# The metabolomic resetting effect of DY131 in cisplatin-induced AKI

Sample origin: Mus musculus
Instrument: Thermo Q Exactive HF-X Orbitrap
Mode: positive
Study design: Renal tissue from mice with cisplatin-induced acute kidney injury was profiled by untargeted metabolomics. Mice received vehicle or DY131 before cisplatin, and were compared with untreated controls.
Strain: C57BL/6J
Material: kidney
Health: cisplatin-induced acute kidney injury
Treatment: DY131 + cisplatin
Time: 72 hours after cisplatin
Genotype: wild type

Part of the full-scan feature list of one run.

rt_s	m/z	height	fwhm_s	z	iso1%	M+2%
422	276.1	2.5e7	4	1	13	-
422	175.1	1.4e6	5	-	-	-
422	124.1	1.2e6	40	-	-	-
423	304.2	7.9e5	4	1	16	-
424	174.1	9.7e5	6	-	-	-
424	233.1	4.4e5	5	-	-	-
425	334.2	2.5e7	3	1	15	2
426	156.1	8.3e6	31	1	6	-
426	110.1	1.9e6	21	-	-	-
427	134.0	3.6e6	7	1	4	-
427	176.1	1.3e6	4	1	4	11
427	247.1	7.3e5	4	-	-	-
428	242.1	7.7e6	5	1	7	-
428	384.1	1.3e6	5	1	13	2
428	252.1	5.9e5	5	-	-	-
428	219.1	4.3e5	6	-	-	-
430	162.1	8.1e6	5	1	6	-
430	222.1	2.1e6	4	1	9	4
430	144.1	1.8e6	5	-	-	-
430	320.2	9.5e5	4	1	17	5
430	116.1	4.9e5	6	-	-	-
431	306.2	2.5e7	4	1	14	2
433	241.1	1.1e6	5	-	-	-
435	350.2	1.7e6	4	-	-	-
435	200.0	4.3e5	4	-	-	-
436	245.1	8.9e5	4	1	14	-
436	213.1	4.3e5	7	1	10	-
437	350.2	9.1e6	3	1	16	2
437	261.1	2.4e6	4	1	11	-
442	205.1	9.5e6	5	1	6	1
442	347.2	6.3e5	5	-	-	-
442	188.1	4.8e5	5	1	9	-
443	229.1	1.9e6	5	1	10	15
449	310.2	4.2e5	7	1	15	-
450	348.1	3.0e6	7	1	10	-
450	351.2	6.6e5	5	1	16	-
450	333.2	5.5e5	7	1	15	-
451	347.2	8.5e5	4	-	-	-
452	276.1	2.5e6	4	1	10	-
452	235.1	4.0e5	4	1	10	-
453	332.1	6.9e5	4	-	-	-
453	195.0	4.7e5	6	-	-	-
454	241.0	3.9e6	7	1	6	8
454	173.0	3.4e6	5	-	-	-
454	204.1	2.1e6	4	-	-	-
454	99.0	2.0e6	5	-	-	-
454	140.0	1.3e6	5	-	-	-
454	138.1	1.1e6	4	1	7	-
454	186.1	1.0e6	4	1	9	-
454	262.1	6.6e5	4	1	31	-
454	608.1	5.0e5	4	1	19	-
454	345.0	5.0e5	4	-	-	-
454	144.1	4.0e5	5	-	-	-
457	128.1	5.2e5	79	-	-	-
457	664.1	4.4e5	4	1	22	7
459	262.1	4.8e5	5	-	-	-
462	136.1	1.7e6	77	-	-	-
463	247.1	3.4e6	7	1	11	1
463	180.1	1.5e6	4	-	-	-
463	345.1	5.4e5	6	1	10	-
464	489.1	1.0e6	4	1	15	-
466	204.1	7.0e5	7	-	-	-
467	358.1	1.1e6	5	1	15	-
467	349.1	6.6e5	6	1	11	-
468	137.0	1.1e6	6	-	-	-
468	586.2	6.0e5	5	1	26	9
472	284.1	9.5e5	5	1	8	-
472	237.1	4.8e5	12	1	9	-
472	302.1	4.6e5	5	-	-	-
477	192.0	5.9e5	5	1	6	-
478	112.1	6.5e5	5	-	-	-
478	104.1	6.1e5	7	-	-	-
478	324.1	4.7e5	5	1	9	-
479	242.0	4.0e5	5	-	-	-
480	234.1	1.3e6	5	1	11	-
483	142.0	1.3e7	7	1	2	-
483	277.1	1.5e6	4	1	10	-
483	283.0	9.3e5	6	-	-	-
487	112.1	4.8e5	7	-	-	-
487	305.1	4.7e5	5	1	12	-
488	223.1	6.9e5	6	1	8	-
491	291.1	5.8e5	5	-	-	-
493	247.1	2.8e6	7	1	12	-
493	272.1	6.1e5	6	1	8	-
497	184.1	1.1e8	8	1	5	1
497	262.0	4.1e6	10	1	4	4
497	367.1	1.8e6	6	1	11	-
497	125.0	7.0e5	7	-	-	-
497	206.1	6.2e5	9	-	-	-
497	286.1	5.1e5	10	-	-	-
497	258.1	4.5e5	38	-	-	-
497	86.1	4.5e5	8	-	-	-
498	104.1	7.3e5	41	-	-	-
500	338.1	5.4e5	5	-	-	-
505	136.1	9.2e5	47	-	-	-
508	203.1	6.2e5	3	-	-	-
509	234.1	4.5e5	7	1	12	-
511	203.1	2.0e6	7	1	7	-
525	242.6	2.3e6	5	1	4	-
525	243.1	5.6e5	5	-	-	-
529	175.1	1.1e7	12	1	6	-
535	170.1	1.9e6	84	-	-	-
537	147.1	2.8e6	7	-	-	-
537	156.1	1.3e6	36	-	-	-
538	130.1	1.2e6	8	1	6	-
538	84.1	4.2e5	9	1	7	-
541	189.2	3.8e6	8	1	10	-
548	246.2	6.3e6	4	1	11	-
551	122.1	7.1e5	49	-	-	-
551	357.2	4.8e5	7	1	16	-
558	369.2	4.5e5	6	1	19	-
566	184.1	7.7e5	29	-	-	-
574	206.2	4.0e5	11	-	-	-
595	226.2	7.4e5	64	1	13	8
597	208.2	5.0e5	88	1	25	7
598	169.1	6.1e5	92	-	-	-
676	87.1	5.4e5	31	-	-	-
685	87.1	6.1e5	10	-	-	-
709	87.1	6.8e5	25	-	-	-
717	87.1	6.9e5	8	-	-	-
